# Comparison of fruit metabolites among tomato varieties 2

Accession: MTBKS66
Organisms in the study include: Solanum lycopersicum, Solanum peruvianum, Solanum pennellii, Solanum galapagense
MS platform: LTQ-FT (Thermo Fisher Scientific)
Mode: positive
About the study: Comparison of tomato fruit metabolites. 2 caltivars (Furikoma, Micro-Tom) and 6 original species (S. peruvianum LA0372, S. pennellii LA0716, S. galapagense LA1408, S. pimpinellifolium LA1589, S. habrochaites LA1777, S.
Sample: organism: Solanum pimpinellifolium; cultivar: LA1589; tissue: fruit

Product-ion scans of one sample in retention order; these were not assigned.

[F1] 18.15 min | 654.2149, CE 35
490.097/9%; 492.126/12%; 520.768/11%; 534.323/10%
539.243/24%; 545.834/15%; 568.146/10%; 608.255/20%
610.191/100%; 635.960/31%

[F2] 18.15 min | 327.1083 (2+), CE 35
165.178/54%; 215.141/50%; 229.215/28%; 233.065/30%
250.977/100%; 270.343/26%; 283.231/22%; 284.174/75%
303.848/22%; 309.109/38%

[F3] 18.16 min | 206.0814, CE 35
109.147/17%; 138.146/41%; 147.189/67%; 158.949/35%
160.075/49%; 170.081/19%; 174.803/31%; 179.152/28%
188.227/100%; 191.236/77%

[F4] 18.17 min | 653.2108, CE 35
405.349/4%; 412.461/5%; 472.377/19%; 473.351/10%
476.808/4%; 521.271/5%; 538.050/6%; 567.111/9%
609.306/100%; 635.208/10%

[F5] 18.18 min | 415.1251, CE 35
239.142/36%; 275.209/24%; 305.294/42%; 323.053/100%
347.134/34%; 383.402/28%; 388.218/30%; 396.305/71%
397.008/98%; 412.195/23%

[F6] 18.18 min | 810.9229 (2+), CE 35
666.038/13%; 680.024/52%; 680.903/9%; 722.584/15%
736.528/100%; 737.403/12%; 788.049/21%; 1164.556/18%
1165.539/10%; 1221.452/7%

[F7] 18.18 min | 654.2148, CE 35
473.289/11%; 492.085/45%; 522.391/17%; 534.151/18%
554.379/10%; 568.213/15%; 608.350/18%; 610.193/100%
635.681/10%; 636.482/20%

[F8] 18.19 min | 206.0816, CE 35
139.008/29%; 150.149/25%; 163.157/19%; 178.168/93%
179.044/31%; 184.013/65%; 188.032/100%; 188.902/44%
191.226/21%; 197.926/30%

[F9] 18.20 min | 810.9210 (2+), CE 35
666.011/17%; 679.816/47%; 680.441/41%; 722.608/22%
736.317/100%; 736.961/79%; 788.061/33%; 1164.496/29%
1165.597/17%; 1221.602/14%

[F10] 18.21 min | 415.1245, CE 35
147.025/26%; 254.276/25%; 288.185/31%; 323.008/83%
369.283/27%; 383.254/68%; 396.314/23%; 397.127/100%
398.234/40%; 404.982/37%

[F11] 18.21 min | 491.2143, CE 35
149.124/26%; 163.050/5%; 167.048/12%; 276.214/4%
324.941/16%; 328.354/8%; 328.978/100%; 376.921/12%
421.285/7%; 472.985/19%

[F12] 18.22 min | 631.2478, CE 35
290.282/25%; 455.315/100%; 469.260/24%; 549.321/23%
550.349/71%; 566.699/23%; 567.490/28%; 583.192/28%
587.357/32%; 613.165/79%

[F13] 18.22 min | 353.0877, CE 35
163.109/39%; 181.041/100%; 307.952/6%; 321.101/3%
335.149/4%

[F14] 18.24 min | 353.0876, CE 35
155.135/3%; 163.146/39%; 181.021/100%; 335.273/3%

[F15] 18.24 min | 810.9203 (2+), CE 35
665.979/15%; 680.068/45%; 722.634/13%; 736.586/100%
737.396/10%; 787.816/12%; 788.506/10%; 1164.516/17%
1165.453/11%; 1221.523/8%

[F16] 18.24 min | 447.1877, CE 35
171.176/10%; 198.175/6%; 222.283/6%; 268.047/51%
285.026/100%; 327.107/8%; 393.109/14%; 429.077/22%
430.135/23%; 437.465/8%

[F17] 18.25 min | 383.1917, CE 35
163.090/4%; 292.161/3%; 314.052/43%; 314.948/100%
329.000/3%; 337.095/9%; 353.064/4%; 365.058/15%

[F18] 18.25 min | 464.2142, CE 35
145.088/14%; 163.004/25%; 189.031/6%; 231.118/13%
249.057/8%; 284.259/6%; 285.034/100%; 289.013/6%
325.142/33%; 446.526/9%

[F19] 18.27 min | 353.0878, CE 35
163.126/37%; 181.054/100%

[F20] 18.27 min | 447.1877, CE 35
177.099/19%; 255.959/18%; 268.091/73%; 285.112/100%
343.238/14%; 357.030/24%; 357.856/25%; 385.392/43%
403.174/44%; 430.457/25%

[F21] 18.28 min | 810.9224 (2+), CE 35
665.912/9%; 680.031/47%; 722.618/12%; 736.553/100%
737.365/10%; 788.015/18%; 793.118/9%; 1164.502/17%
1165.545/10%; 1221.543/8%

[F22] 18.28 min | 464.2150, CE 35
145.115/17%; 163.016/30%; 219.139/4%; 231.160/11%
249.129/8%; 271.045/5%; 285.155/100%; 288.980/7%
324.868/54%; 446.497/12%

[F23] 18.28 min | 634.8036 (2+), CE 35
386.109/100%; 397.222/29%; 474.150/17%; 514.569/14%
544.786/15%; 559.532/16%; 598.179/20%; 603.268/15%
616.265/100%; 617.098/41%

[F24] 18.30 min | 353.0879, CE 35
163.060/40%; 181.016/100%

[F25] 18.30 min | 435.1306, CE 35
273.082/100%

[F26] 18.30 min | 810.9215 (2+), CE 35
665.997/15%; 680.101/53%; 722.546/14%; 736.560/100%
737.476/8%; 787.847/11%; 788.530/11%; 1164.523/16%
1165.437/10%; 1221.540/9%

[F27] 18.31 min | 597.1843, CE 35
273.085/100%; 297.199/6%; 314.978/21%; 339.122/13%
381.101/10%; 399.240/13%; 417.071/66%; 434.383/14%
435.004/67%; 579.166/11%

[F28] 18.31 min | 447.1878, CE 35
177.008/8%; 201.231/13%; 254.226/100%; 255.909/11%
285.204/52%; 370.189/8%; 387.358/12%; 419.161/16%
429.364/75%; 430.371/39%

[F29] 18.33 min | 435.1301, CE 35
273.078/100%

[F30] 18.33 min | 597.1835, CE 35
195.099/5%; 273.124/100%; 297.159/6%; 315.147/20%
339.180/7%; 381.026/7%; 399.105/10%; 417.130/55%
434.890/71%; 579.036/12%

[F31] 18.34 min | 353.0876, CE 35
163.085/39%; 181.045/100%

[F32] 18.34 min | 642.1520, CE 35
273.108/81%; 297.156/4%; 315.086/9%; 339.213/4%
381.179/5%; 485.102/5%; 503.014/9%; 520.971/100%

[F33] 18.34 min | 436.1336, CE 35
273.089/38%; 274.086/100%; 418.166/8%

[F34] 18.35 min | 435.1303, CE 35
273.120/100%

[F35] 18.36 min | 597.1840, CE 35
273.086/100%; 297.209/8%; 315.104/22%; 339.070/12%
381.124/12%; 399.022/18%; 417.165/72%; 434.974/95%
578.284/7%; 579.099/21%

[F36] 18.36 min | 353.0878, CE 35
163.127/37%; 180.995/100%; 307.864/7%

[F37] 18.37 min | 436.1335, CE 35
273.165/51%; 274.161/100%; 418.147/6%

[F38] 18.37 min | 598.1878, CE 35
273.082/48%; 315.047/27%; 418.249/35%; 436.127/100%
477.117/42%; 516.801/48%; 521.074/30%; 523.388/40%
562.281/26%; 579.953/63%

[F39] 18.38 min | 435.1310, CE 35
273.091/100%

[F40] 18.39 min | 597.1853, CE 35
273.071/29%; 315.166/23%; 385.358/45%; 405.237/16%
417.123/55%; 435.141/100%; 436.333/21%; 516.090/16%
523.927/20%; 578.931/15%

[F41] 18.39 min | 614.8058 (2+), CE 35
239.214/33%; 273.133/83%; 290.246/84%; 308.197/29%
352.254/44%; 376.302/12%; 435.054/33%; 448.499/24%
449.199/39%; 596.313/100%

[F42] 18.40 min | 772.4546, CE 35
592.415/21%; 754.408/100%

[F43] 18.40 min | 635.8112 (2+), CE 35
225.250/12%; 369.245/10%; 387.092/25%; 423.225/21%
574.933/25%; 575.590/82%; 581.437/20%; 606.253/11%
617.408/100%; 618.438/17%

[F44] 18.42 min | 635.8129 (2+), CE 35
221.191/6%; 256.247/8%; 342.022/7%; 387.328/7%
423.301/5%; 575.426/66%; 581.302/11%; 606.167/5%
617.387/100%; 618.450/18%

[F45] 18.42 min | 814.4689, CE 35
574.361/26%; 605.207/7%; 634.339/100%

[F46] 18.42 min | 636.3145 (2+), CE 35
342.237/16%; 473.834/25%; 521.784/19%; 576.003/64%
576.647/26%; 581.842/100%; 617.663/90%; 618.513/96%
778.286/20%; 790.943/19%

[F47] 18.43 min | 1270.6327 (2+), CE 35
1072.450/4%; 1090.448/100%

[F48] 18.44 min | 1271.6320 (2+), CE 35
1090.496/100%; 1091.504/28%

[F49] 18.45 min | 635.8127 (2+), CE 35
255.195/8%; 256.311/6%; 387.283/8%; 474.334/7%
482.335/6%; 574.529/8%; 575.402/55%; 606.051/5%
617.377/100%; 618.465/15%

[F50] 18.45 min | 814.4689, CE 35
574.328/27%; 605.276/8%; 616.401/3%; 634.387/100%

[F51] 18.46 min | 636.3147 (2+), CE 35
274.137/6%; 342.287/9%; 398.174/7%; 521.593/14%
536.462/11%; 555.070/7%; 576.520/25%; 586.922/9%
600.276/6%; 618.154/100%

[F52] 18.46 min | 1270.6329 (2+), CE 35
1090.467/100%

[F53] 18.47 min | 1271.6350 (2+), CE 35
1090.491/100%; 1091.446/37%

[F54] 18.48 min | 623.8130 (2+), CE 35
320.062/17%; 374.350/28%; 375.337/20%; 379.161/25%
411.196/100%; 587.195/15%; 591.299/28%; 595.354/24%
605.235/70%; 821.075/16%

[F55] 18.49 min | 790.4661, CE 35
754.408/5%; 772.381/100%

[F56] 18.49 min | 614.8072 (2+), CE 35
290.241/11%; 366.568/14%; 399.553/10%; 434.301/9%
448.626/19%; 449.267/53%; 451.748/13%; 483.627/11%
541.102/10%; 596.402/100%

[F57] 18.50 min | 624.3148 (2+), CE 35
189.398/22%; 412.167/28%; 422.985/87%; 462.264/26%
543.815/32%; 558.925/31%; 606.564/42%; 607.332/16%
792.290/15%; 1210.645/100%

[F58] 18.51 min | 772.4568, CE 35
592.433/19%; 754.424/100%

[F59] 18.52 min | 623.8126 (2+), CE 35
355.234/9%; 375.397/10%; 411.241/100%; 461.152/9%
466.275/18%; 486.304/8%; 534.213/9%; 591.428/8%
605.233/31%; 605.906/15%

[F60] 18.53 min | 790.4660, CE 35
754.378/3%; 772.315/100%

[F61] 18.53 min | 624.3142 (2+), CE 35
189.293/53%; 428.213/31%; 431.332/29%; 436.267/45%
462.164/61%; 477.958/34%; 495.318/40%; 601.868/38%
606.277/100%; 836.507/39%

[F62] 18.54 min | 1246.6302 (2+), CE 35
592.497/6%; 610.417/9%; 754.465/3%; 772.402/5%
1066.500/3%; 1210.491/87%; 1228.444/100%

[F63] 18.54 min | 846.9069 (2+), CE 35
461.466/24%; 584.730/26%; 685.281/32%; 758.114/25%
772.936/26%; 800.042/26%; 814.200/30%; 818.722/36%
822.329/100%; 829.081/23%

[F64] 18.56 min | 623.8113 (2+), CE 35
189.150/41%; 411.289/89%; 412.169/40%; 461.285/59%
462.237/37%; 542.636/62%; 587.167/35%; 591.408/45%
605.268/100%; 606.260/68%

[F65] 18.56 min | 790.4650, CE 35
772.382/100%

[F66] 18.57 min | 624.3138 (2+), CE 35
376.261/14%; 413.231/13%; 425.871/14%; 436.311/14%
462.130/36%; 502.530/11%; 542.831/11%; 588.140/11%
606.310/100%; 607.292/44%

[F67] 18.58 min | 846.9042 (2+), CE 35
647.491/9%; 668.302/9%; 680.360/11%; 684.340/11%
706.857/11%; 772.682/18%; 795.319/17%; 822.385/100%
823.847/14%; 831.278/17%

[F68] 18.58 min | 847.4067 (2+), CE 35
580.846/8%; 667.337/8%; 671.037/12%; 685.187/8%
789.304/8%; 808.303/15%; 822.573/100%; 829.119/14%
995.690/7%; 1059.235/8%

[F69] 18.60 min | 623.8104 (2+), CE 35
375.689/26%; 396.022/24%; 411.217/88%; 452.699/40%
461.195/37%; 462.070/30%; 538.013/32%; 588.379/27%
605.289/100%; 606.370/36%

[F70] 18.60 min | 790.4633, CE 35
754.485/4%; 772.358/100%; 773.357/5%

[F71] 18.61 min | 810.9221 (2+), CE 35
666.052/22%; 680.053/68%; 722.551/18%; 736.378/100%
736.993/59%; 787.796/18%; 788.606/16%; 1164.475/27%
1165.492/15%; 1221.578/12%

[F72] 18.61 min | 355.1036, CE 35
105.012/13%; 123.158/14%; 179.141/100%; 197.127/12%
215.023/8%; 219.161/16%; 221.114/46%; 263.209/14%
319.135/38%; 337.183/19%

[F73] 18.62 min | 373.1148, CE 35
179.198/19%; 188.239/9%; 197.127/17%; 205.094/8%
225.115/17%; 242.108/67%; 302.301/14%; 337.163/8%
355.114/100%; 356.018/18%

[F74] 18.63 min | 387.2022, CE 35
149.178/13%; 207.079/100%; 225.225/63%; 231.152/9%
270.216/7%; 305.835/7%; 322.120/7%; 332.997/10%
351.143/50%; 369.202/69%

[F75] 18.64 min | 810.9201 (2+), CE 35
665.840/14%; 679.782/51%; 680.468/49%; 722.636/20%
736.326/100%; 736.960/99%; 788.044/38%; 1065.386/12%
1164.456/29%; 1165.477/20%

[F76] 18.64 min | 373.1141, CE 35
169.138/11%; 179.061/15%; 188.134/9%; 197.022/23%
205.156/9%; 225.149/20%; 242.099/100%; 302.211/8%
337.029/7%; 355.145/88%

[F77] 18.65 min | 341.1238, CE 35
161.079/100%; 179.067/20%; 255.027/15%; 259.231/18%
270.156/20%; 294.974/28%; 297.140/15%; 312.948/17%
323.111/86%; 331.756/31%

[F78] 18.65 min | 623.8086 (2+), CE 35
256.077/94%; 376.201/100%; 411.354/59%; 436.177/32%
461.264/28%; 504.110/29%; 538.067/55%; 579.817/40%
605.194/66%; 606.123/46%

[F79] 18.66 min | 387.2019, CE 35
147.145/8%; 149.139/11%; 189.131/8%; 207.198/100%
224.987/41%; 231.137/14%; 269.978/19%; 351.148/8%
369.133/57%; 378.204/7%

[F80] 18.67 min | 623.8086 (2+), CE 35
256.206/41%; 376.079/100%; 411.304/35%; 461.297/15%
504.184/34%; 538.002/45%; 580.067/20%; 605.241/19%
606.200/42%; 610.452/14%

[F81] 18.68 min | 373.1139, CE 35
169.177/7%; 179.205/8%; 197.202/10%; 205.201/7%
225.235/11%; 242.080/100%; 258.116/9%; 302.240/9%
355.170/54%; 356.228/10%

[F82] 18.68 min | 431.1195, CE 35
255.170/63%; 256.217/52%; 273.134/100%; 274.333/54%
287.057/44%; 349.079/41%; 383.384/59%; 395.415/30%
413.279/98%; 413.959/48%

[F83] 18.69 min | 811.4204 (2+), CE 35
666.157/10%; 680.248/52%; 680.943/17%; 722.958/15%
736.784/100%; 737.494/36%; 788.517/26%; 1164.431/8%
1165.505/24%; 1222.499/12%

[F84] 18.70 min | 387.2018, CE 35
189.119/11%; 207.173/100%; 225.091/41%; 231.244/5%
269.999/9%; 308.224/5%; 351.145/8%; 357.427/5%
368.002/12%; 369.027/54%

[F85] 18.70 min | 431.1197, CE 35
255.216/13%; 269.137/81%; 273.281/80%; 277.346/25%
317.326/15%; 323.963/17%; 363.718/23%; 383.268/100%
395.273/17%; 413.325/91%

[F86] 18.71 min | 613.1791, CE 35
289.173/43%; 398.316/21%; 399.354/30%; 400.363/31%
433.180/61%; 448.307/100%; 450.366/79%; 451.136/94%
594.373/56%; 595.319/44%

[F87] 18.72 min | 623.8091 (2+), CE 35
256.169/39%; 376.179/79%; 411.308/26%; 461.202/14%
504.103/20%; 538.068/47%; 576.933/28%; 580.014/21%
605.251/21%; 606.303/100%

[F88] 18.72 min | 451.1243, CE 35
289.127/100%; 301.041/3%; 331.016/5%; 385.092/7%
406.987/6%; 415.153/5%; 432.355/8%; 433.185/22%

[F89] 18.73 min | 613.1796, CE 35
289.084/30%; 399.284/23%; 400.337/27%; 432.979/45%
448.252/82%; 450.367/62%; 451.170/63%; 580.300/18%
594.364/100%; 595.404/38%

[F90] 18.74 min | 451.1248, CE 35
289.192/100%; 297.025/3%; 355.021/11%; 385.165/17%
393.288/4%; 397.189/6%; 407.098/9%; 415.104/8%
432.410/22%; 433.125/38%

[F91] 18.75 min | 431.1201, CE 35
179.222/22%; 251.171/27%; 255.249/27%; 269.258/100%
273.247/38%; 287.324/16%; 383.428/26%; 412.505/42%
413.272/17%; 421.431/24%

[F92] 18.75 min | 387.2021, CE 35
199.230/26%; 207.112/100%; 222.851/28%; 225.160/47%
241.208/24%; 326.060/28%; 351.240/54%; 358.130/29%
368.718/94%; 380.823/27%

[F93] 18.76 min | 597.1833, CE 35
297.126/3%; 315.060/14%; 339.203/13%; 348.170/4%
369.081/5%; 381.046/11%; 399.082/13%; 417.130/60%
434.914/100%; 578.728/7%

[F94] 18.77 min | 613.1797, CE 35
289.117/9%; 398.201/7%; 399.135/7%; 400.313/7%
433.031/10%; 448.178/39%; 450.279/12%; 451.173/18%
594.386/100%; 595.393/29%

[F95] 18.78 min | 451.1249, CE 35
185.034/5%; 271.247/7%; 289.055/100%; 355.157/5%
385.127/6%; 393.237/58%; 407.067/28%; 415.385/11%
432.424/43%; 433.220/28%

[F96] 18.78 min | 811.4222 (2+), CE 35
666.508/10%; 680.275/42%; 680.968/15%; 722.775/12%
736.416/17%; 737.183/100%; 788.556/22%; 793.691/9%
1164.548/8%; 1165.501/20%

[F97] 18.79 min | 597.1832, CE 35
273.208/5%; 285.165/5%; 315.033/12%; 339.119/13%
369.082/8%; 381.253/11%; 399.200/16%; 417.086/60%
435.038/100%; 579.116/8%

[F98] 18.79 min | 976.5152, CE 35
574.352/10%; 592.464/7%; 634.305/3%; 754.477/10%
916.378/100%

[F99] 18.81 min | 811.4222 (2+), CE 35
666.569/13%; 680.218/57%; 680.994/16%; 723.029/18%
736.808/100%; 737.615/21%; 788.320/15%; 793.694/11%
1164.544/10%; 1165.550/23%

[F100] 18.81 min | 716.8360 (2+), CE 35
226.250/23%; 325.289/15%; 340.341/6%; 435.575/7%
436.329/15%; 453.256/9%; 490.232/19%; 524.434/9%
534.300/22%; 552.312/100%
